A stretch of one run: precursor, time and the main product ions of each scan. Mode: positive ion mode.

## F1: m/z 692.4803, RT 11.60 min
- STRONG: 690.959 690.522 690.480 690.372 689.515 689.444 689.365 633.449 632.454 628.216 580.332 536.272 520.319 451.222 450.275 325.092 269.194 211.064 199.157 189.166 172.134 133.084

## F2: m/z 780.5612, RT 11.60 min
- STRONG: 780.555 184.074
- MEDIUM: 778.553 778.504 778.355 777.571 761.476 529.667 525.756 476.261 443.326 433.289 413.263 355.230 297.144 257.127 253.198 185.075 147.120 146.117
- WEAK: 409.286 313.333

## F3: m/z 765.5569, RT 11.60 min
- STRONG: 765.550 763.461
- MEDIUM: 763.560 762.609 761.530 705.466 598.303 591.807 546.305 535.326 432.333 429.325 380.173 379.183 323.114 287.087 283.117 281.103 229.168 195.000 187.157 158.067

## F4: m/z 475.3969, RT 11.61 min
- STRONG: 475.392 209.129 191.118
- MEDIUM: 473.374 473.343 473.301 473.267 329.330 328.322 312.295 307.183 292.136 255.127 251.210 237.116 236.054 210.130 192.120 175.101 135.037 105.071

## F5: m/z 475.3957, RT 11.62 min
- STRONG: 475.390 328.324 209.128 191.118
- MEDIUM: 473.345 366.205 329.325 311.299 280.250 237.126 236.064 210.131 193.128 192.121 148.071 123.114 107.088 105.071
- WEAK: 472.255 312.295 161.098 122.099

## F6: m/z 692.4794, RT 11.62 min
- STRONG: 692.472 632.453
- MEDIUM: 690.477 689.527 689.472 689.435 689.376 633.460 580.346 520.326 464.266 390.254 342.285 338.166 266.146 250.133 238.138 211.065 185.141 162.101 149.109 127.081

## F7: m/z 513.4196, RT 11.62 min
- STRONG: 513.414
- MEDIUM: 511.365 510.418 413.270
- WEAK: 510.386 414.267 391.730 258.129 227.180 155.111 144.019 135.116 108.082

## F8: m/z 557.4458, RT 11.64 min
- STRONG: 557.439
- MEDIUM: 555.387
- WEAK: 555.441 554.461 544.192 541.455 541.409 540.452 539.438 524.477 524.408 515.335 507.499 497.406 378.209 301.289 278.276 276.210 262.259 136.077

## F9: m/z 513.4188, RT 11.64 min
- STRONG: 513.413 511.360
- WEAK: 510.493 495.421 493.336 473.379 414.260 413.263 293.303 215.181 188.107 184.141 180.147 162.146 133.084 109.101

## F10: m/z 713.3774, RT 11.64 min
- STRONG: 713.370 535.270
- MEDIUM: 536.270 462.243
- WEAK: 711.451 709.415 686.375 685.386 679.555 652.487 534.261 469.230 439.341 435.245 379.303 378.244 288.152 265.141 183.957 147.123 146.116 119.083

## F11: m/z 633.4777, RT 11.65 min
- STRONG: 633.469
- MEDIUM: 631.577 631.449 630.573 630.347 613.385 578.446 577.456 520.283 508.507 494.063 424.393 423.283 408.158 385.238 311.155 287.151 269.151 234.117 222.071 146.118 138.950

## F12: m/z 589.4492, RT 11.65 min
- STRONG: 589.443 587.414
- MEDIUM: 587.537 587.445 587.259 586.444 586.404 586.296 569.579 515.332 488.384 463.300 411.323 377.199 342.259 236.185 193.054 171.070 151.079 145.095 117.069

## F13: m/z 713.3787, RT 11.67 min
- STRONG: 713.368 535.269
- MEDIUM: 685.371 536.276
- WEAK: 711.444 710.467 686.377 537.271 508.276 507.260 506.228 461.236 447.224 435.242 388.371 349.192 347.135 277.170 219.134 205.140 146.113 123.120

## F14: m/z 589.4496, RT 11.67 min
- STRONG: 587.547 587.423 587.358 586.513 586.416 574.512 493.426 463.302 440.417 367.139 363.262 345.154 243.124 228.120 211.058 197.080 193.047 135.113 123.079 105.069

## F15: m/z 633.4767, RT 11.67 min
- STRONG: 633.468
- MEDIUM: 631.974 631.552 631.457 630.488 615.541 577.453 417.211 358.108 339.263 335.268 269.148 252.083 243.125 223.141 161.114 146.114 105.070
- WEAK: 631.262 353.201 251.132 122.094

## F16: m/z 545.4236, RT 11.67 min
- STRONG: 545.416
- MEDIUM: 543.384 543.329 542.983 542.456 531.462 530.437 529.277 528.469 507.406 507.350 502.421 481.323 449.369 419.269 293.180 293.139 251.091 207.147 192.125 145.105 143.085

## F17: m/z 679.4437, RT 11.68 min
- STRONG: 679.434 677.494 677.424
- MEDIUM: 618.405 617.399 561.344 506.279 477.313 455.328 377.229 339.348 338.340 301.138 297.095 279.086 261.071 233.080 221.078 207.101 205.086 165.087 146.121

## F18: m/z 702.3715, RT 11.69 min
- STRONG: 702.363 535.269 534.264
- MEDIUM: 700.454 699.512 699.352 699.256 687.468 537.268 536.269 534.352 517.256 462.239 461.227 429.278 427.111 300.072 265.154 199.115 195.117 149.094 135.090

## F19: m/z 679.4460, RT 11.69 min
- STRONG: 679.438 677.495 677.423
- MEDIUM: 676.493 617.397 567.316 561.328 507.287 505.279 405.131 339.340 338.339 297.100 279.087 261.074 251.092 239.088 207.102 205.085 199.096 193.086 146.118

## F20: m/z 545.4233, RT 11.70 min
- STRONG: 545.418
- MEDIUM: 543.482 543.382 527.433 255.213 112.049 111.117 96.081
- WEAK: 543.329 334.167 293.141 241.254 137.133 107.082

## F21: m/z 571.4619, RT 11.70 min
- STRONG: 571.457
- MEDIUM: 569.878 569.509 569.423 569.310 568.435 551.466 546.477 531.449 477.369 476.370 396.361 385.330 351.243 316.196 258.135 209.131 207.150 195.117 169.123 145.101 133.111

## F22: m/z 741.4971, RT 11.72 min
- STRONG: 741.490
- MEDIUM: 739.583 739.480 685.477 523.310 517.305 504.258 503.801 491.360 484.176 438.221 405.316 403.381 318.169 297.175 249.160 240.286 236.051 185.133 151.093 146.115 107.051

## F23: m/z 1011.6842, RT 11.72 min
- STRONG: 1011.674
- MEDIUM: 1009.607 1008.557 699.457 685.463 629.454 627.451 607.429 606.437 605.459 591.389 579.324 569.406 469.387 425.360 412.337 349.186 269.194 265.154 254.118 235.138 155.094

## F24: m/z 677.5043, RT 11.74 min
- STRONG: 677.495
- MEDIUM: 675.461 674.456 279.087 261.077 239.093
- WEAK: 617.410 509.360 507.288 505.266 425.364 377.224 314.167 311.289 297.102 240.096 237.075 233.083 221.085 215.072 207.100 186.088

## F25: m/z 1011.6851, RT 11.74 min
- STRONG: 1011.675
- MEDIUM: 1009.808 1009.596 1007.582 994.608 700.447 699.449 606.431 604.455 591.376 539.406 442.235 426.362 425.366 421.255 349.202 335.223 277.077 259.210 259.178 252.180 149.829

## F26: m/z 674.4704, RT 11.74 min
- STRONG: 674.463 672.542 672.451 617.403 505.286 297.097 279.088 261.078 239.087 193.085 163.113
- MEDIUM: 671.453 655.517 611.474 503.314 293.137 280.085 271.150 240.095 237.078 233.081 205.083

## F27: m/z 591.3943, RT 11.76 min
- STRONG: 591.387 589.444
- MEDIUM: 480.263 479.260 211.060 193.121 193.049 186.087
- WEAK: 588.412 547.391 481.275 463.307 423.201 419.242 285.131 243.126 213.077 199.095 178.119 165.048 156.075 107.085

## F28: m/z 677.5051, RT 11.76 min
- STRONG: 677.495
- MEDIUM: 675.460
- WEAK: 674.454 673.520 505.287 425.291 369.183 293.177 280.194 279.094 271.153 251.091 240.101 239.090 237.075 217.120 216.973 205.090 193.090 149.097 147.095 146.119

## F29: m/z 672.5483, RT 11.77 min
- STRONG: 672.541 670.478 670.407 669.505 656.550 655.510 617.407 611.466 529.372 512.351 423.275 392.222 312.155 279.084 239.090 237.074 233.078 221.086 194.093 177.104 137.144 122.097

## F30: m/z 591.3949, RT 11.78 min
- STRONG: 589.443
- MEDIUM: 504.249 503.241 479.263 213.074 211.060 193.051
- WEAK: 588.428 550.285 549.289 535.318 531.366 489.414 481.281 480.263 463.301 290.241 186.087 168.072 167.071 161.130 156.077

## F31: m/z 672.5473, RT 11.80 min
- STRONG: 670.609 670.481 669.496 669.400 655.506 617.422 611.471 610.465 597.435 573.403 529.373 505.277 483.353 382.223 379.184 308.205 279.084 237.079 228.137 224.109 209.078 179.115

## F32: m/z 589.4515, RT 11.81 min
- STRONG: 589.443
- MEDIUM: 587.415
- WEAK: 587.469 586.443 535.316 533.374 504.247 503.241 481.278 479.260 463.302 337.165 309.134 213.077 211.058 195.065 193.118 193.052 185.083 177.089 165.054 156.075

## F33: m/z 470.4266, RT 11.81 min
- STRONG: 271.247 270.243
- MEDIUM: 468.391 468.340 467.481 467.422 467.334 452.405 429.319 427.305 363.162 327.306 326.300 298.273 289.251 288.255 279.142 227.203 226.213 192.059 174.170 106.087

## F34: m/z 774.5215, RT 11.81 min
- STRONG: 774.513 772.490
- MEDIUM: 772.549 771.597 714.481 662.394 636.480 601.364 545.359 524.352 392.166 351.183 335.158 334.163 313.158 306.170 295.117 277.108 260.163 249.112 184.078 137.094

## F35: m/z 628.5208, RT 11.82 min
- STRONG: 626.414 625.395 625.308 614.391 611.485 610.963 610.383 567.323 555.397 507.336 485.346 439.250 359.196 279.169 250.162 173.092 167.089 146.114 125.099 121.069 100.874 95.087

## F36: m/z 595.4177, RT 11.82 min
- STRONG: 593.402
- MEDIUM: 593.280 592.386 533.380 481.277 421.257 213.075
- WEAK: 592.450 577.534 549.284 503.243 369.152 365.204 334.238 329.160 257.100 214.079 211.058 196.069 195.064 167.070 149.092

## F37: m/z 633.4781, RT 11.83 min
- STRONG: 631.472 631.419 630.480 616.506 615.370 507.323 429.284 411.173 381.202 335.260 273.164 259.118 243.121 215.088 189.116 167.112 165.025 156.079 155.067 152.089 146.118 139.069

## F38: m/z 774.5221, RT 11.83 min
- STRONG: 772.497 714.491 636.477 602.363 335.172 334.163 306.167 295.117 277.107 249.109 231.100 184.071
- MEDIUM: 718.471 713.500 712.478 663.379 658.416 605.389 287.100 270.147 260.163 259.104

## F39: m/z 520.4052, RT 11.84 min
- STRONG: 520.399 278.137 250.144
- MEDIUM: 518.374 517.439 517.375 409.283 397.295 307.158 296.145 271.154 232.132 195.099 192.110 191.105 173.100 165.161 163.109 153.130 149.096 119.081
- WEAK: 451.359

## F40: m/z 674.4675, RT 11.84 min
- STRONG: 672.505 671.522 656.504 421.254 391.278 335.214 294.134 237.076 171.060
- MEDIUM: 672.445 672.333 671.477 614.438 544.655 422.260 266.134 248.127 239.087 230.120 200.098 165.096 105.072

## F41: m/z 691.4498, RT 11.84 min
- STRONG: 689.482 688.484 519.296 269.106 252.095 251.091 205.087
- MEDIUM: 672.505 633.436 632.422 631.422 580.336 525.281 407.163 325.163 307.156 281.166 279.157 233.080 223.100 206.084 145.095

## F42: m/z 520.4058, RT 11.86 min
- STRONG: 520.400
- MEDIUM: 518.458 505.426 408.274 278.136 251.146 250.147 232.134 191.107 149.097
- WEAK: 518.487 517.442 479.340 296.151 271.160 257.129 236.130 209.118 208.060 190.124 175.111 152.105

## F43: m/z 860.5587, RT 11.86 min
- STRONG: 860.552 858.529 750.424 749.424 694.360 693.367 637.296 528.304 527.301 471.237 416.179 415.178
- MEDIUM: 800.531 731.412 638.303 583.354 529.314 472.244 378.192 360.179 321.138 163.110

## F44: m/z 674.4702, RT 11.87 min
- STRONG: 672.626 672.534 672.499 671.478 656.512 421.256 391.285 335.216 309.138 294.130 251.092 237.077 164.107
- MEDIUM: 671.592 670.162 655.518 529.375 361.232 336.216 326.276 287.146 248.126

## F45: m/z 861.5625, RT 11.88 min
- STRONG: 861.558 750.429 749.425 731.418 694.363 693.366 637.304 528.304 527.300 472.245 471.238 415.175
- MEDIUM: 787.477 732.424 695.363 675.351 619.293 564.228 563.225 416.179 163.112 149.059

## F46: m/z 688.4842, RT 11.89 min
- STRONG: 688.477 251.091 205.085
- MEDIUM: 686.458 632.424 631.418 579.310 520.295 519.293 497.310 437.291 407.167 325.165 271.107 269.102 262.141 252.093 233.082 223.097 206.090 189.092 177.090

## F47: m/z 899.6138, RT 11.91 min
- STRONG: 899.605 219.175
- MEDIUM: 897.591 681.431 220.179 146.118
- WEAK: 897.037 840.576 691.432 609.227 583.349 577.367 571.215 509.317 485.352 419.328 287.164 261.181 221.174 203.144 163.141 95.880

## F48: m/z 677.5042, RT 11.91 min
- STRONG: 677.496
- MEDIUM: 675.464 674.464 335.219 239.088 146.120
- WEAK: 675.394 673.511 641.898 435.270 361.235 348.157 336.153 311.294 311.184 294.179 294.135 261.164 220.134 147.126 111.029 97.068

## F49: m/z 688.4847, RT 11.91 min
- STRONG: 688.474 631.416 251.092 205.088
- MEDIUM: 686.460 632.419 579.315 576.351 571.395 520.298 519.291 497.311 459.273 325.164 308.150 270.107 269.102 252.097 233.081 224.108 223.096 187.075

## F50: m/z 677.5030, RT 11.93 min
- STRONG: 677.498 674.461
- MEDIUM: 675.463 477.322 421.258 294.134 293.168 166.097 146.119
- WEAK: 675.553 675.344 629.463 566.477 472.402 422.257 335.219 288.124 264.266 250.143 220.143 147.117 121.106

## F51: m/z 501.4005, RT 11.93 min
- STRONG: 499.422 499.355 160.076 125.026
- MEDIUM: 498.503 498.429 498.378 482.387 461.453 406.319 353.227 273.264 249.112 224.086 185.038 163.150 133.096 118.050

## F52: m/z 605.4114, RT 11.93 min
- STRONG: 605.402 603.446
- MEDIUM: 603.578 602.556 602.517 602.401 495.284 493.278 437.218 392.825 391.251 337.285 325.163 269.109 241.135 233.128 233.091 232.174 227.186 217.196 161.140 136.123

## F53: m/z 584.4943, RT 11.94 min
- STRONG: 582.374 581.488 581.385 567.459 564.484 492.840 463.305 441.321 398.268 281.140 275.242 267.127 265.187 262.254 238.145 226.080 225.077 211.060 179.074 173.148 165.055 159.114

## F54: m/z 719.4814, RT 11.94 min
- STRONG: 717.570 717.445 716.523 716.350 705.637 705.537 700.550 664.568 607.349 606.352 558.373 518.374 477.203 476.225 157.099
- MEDIUM: 676.363 533.274 395.334

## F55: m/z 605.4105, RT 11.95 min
- STRONG: 605.403
- MEDIUM: 603.455 603.394 602.473 602.433 494.285 493.275 381.147 325.161 281.143 269.108 225.076 207.061 179.069 161.090 151.074
- WEAK: 603.544 545.378 479.308 382.162 191.010 146.119

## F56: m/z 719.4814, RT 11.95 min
- STRONG: 719.473
- MEDIUM: 717.572 717.517 717.421 716.648 716.529 716.433 671.497 666.453 663.438 609.369 608.353 607.339 589.334 549.341 528.358 421.152 407.163 397.211 211.093 163.110 146.119

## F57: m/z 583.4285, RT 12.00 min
- STRONG: 411.272 281.137 225.075 197.080 179.069
- MEDIUM: 581.432 581.379 580.437 412.285 355.205 337.202 300.157 299.150 263.123 226.081 207.065 180.073 179.105 161.061 151.077 121.064 105.064

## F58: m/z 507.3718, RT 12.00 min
- STRONG: 507.366 505.349
- MEDIUM: 505.404 504.435 504.394 492.512 488.445 487.436 468.344 467.325 466.311 417.332 395.234 393.225 313.237 257.137 229.193 206.195 177.072 173.132 137.148 97.101

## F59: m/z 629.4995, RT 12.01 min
- STRONG: 629.492 627.427
- MEDIUM: 627.564 627.472 627.211 626.496 626.324 569.209 523.397 520.326 432.225 369.168 320.105 314.229 299.139 281.129 225.078 179.068 171.114 150.130 128.105 121.101

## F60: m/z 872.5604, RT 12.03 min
- STRONG: 872.550 814.542 344.179
- MEDIUM: 870.568 869.615 869.563 869.516 813.564 813.533 812.529 752.507 640.382 594.282 593.273 592.266 446.244 406.276 390.191 372.178 354.169 303.177 298.184

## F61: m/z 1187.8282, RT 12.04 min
- STRONG: 606.405 605.402
- MEDIUM: 607.413 545.378
- WEAK: 718.322 617.388 609.414 608.414 607.260 605.902 605.256 603.434 602.450 600.421 546.379 493.270 376.226 299.149 226.076 225.070 179.089

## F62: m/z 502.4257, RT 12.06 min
- STRONG: 502.421
- MEDIUM: 500.307 499.350 488.445 395.079 260.235 260.126 189.069 145.100 121.104
- WEAK: 499.398 463.313 425.225 345.333 303.158 271.147 215.177 163.151 159.120 149.132 109.101 105.071

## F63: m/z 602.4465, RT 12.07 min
- STRONG: 602.440 545.382 433.258 225.077 207.066 179.072 161.060
- MEDIUM: 600.423 546.385 493.279 490.314 489.316 488.300 434.257 411.274 321.131 299.150 281.140 226.081 197.081 189.055 133.065

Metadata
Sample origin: Cyanobacteria
Acquired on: maXis
Preparation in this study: Crude extracts of field-collected cyanobacteria analysed by LC-MS/MS on a Bruker maXis instrument.
Material: field-collected marine cyanobacteria crude extract
Method: maXis LC-MS/MS
Project: Marine Cyanobacteria of Panamanian and Red Sea Origin
